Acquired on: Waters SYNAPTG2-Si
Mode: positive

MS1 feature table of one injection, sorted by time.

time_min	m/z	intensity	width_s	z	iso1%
0.99	386.579	1.8e3	8	-	-
0.99	406.087	1.7e3	8	-	-
0.99	421.580	1.6e3	8	-	-
0.99	420.568	1.6e3	9	-	-
0.99	263.595	1.4e3	7	-	-
1.01	427.591	7.0e3	7	2	77
1.01	436.584	5.7e3	7	2	43
1.01	321.146	4.9e3	9	-	-
1.01	404.591	3.7e3	9	2	76
1.01	469.569	3.3e3	9	2	84
1.01	504.561	2.9e3	7	2	86
1.01	443.568	2.8e3	9	2	42
1.01	461.579	2.8e3	8	-	-
1.01	492.569	2.5e3	7	2	81
1.01	513.561	2.3e3	8	2	55
1.01	493.571	2.2e3	8	-	-
1.01	429.586	1.7e3	7	-	-
1.01	503.556	1.7e3	7	2	93
1.01	484.581	1.6e3	6	-	-
1.01	527.560	1.6e3	6	-	-
1.01	495.564	1.5e3	7	-	-
1.01	450.594	1.5e3	9	-	-
1.01	477.559	1.5e3	9	-	-
1.01	561.554	1.4e3	7	2	102
1.01	528.567	1.3e3	6	-	-
1.01	422.588	1.2e3	6	-	-
1.04	112.006	1.2e4	8	-	-
1.04	111.009	1.1e4	8	-	-
1.04	128.019	7.8e3	9	-	-
1.04	298.649	6.9e3	12	-	-
1.04	407.421	5.6e3	9	-	-
1.04	82.014	4.7e3	8	-	-
1.04	86.992	2.7e3	7	-	-
1.04	496.566	1.9e3	7	-	-
1.04	512.557	1.9e3	8	2	88
1.04	292.291	1.8e3	10	-	-
1.04	535.555	1.3e3	6	-	-
1.04	130.016	1.2e3	6	-	-
1.05	126.972	7.5e3	6	-	-
1.05	542.885	7.4e3	7	1	34
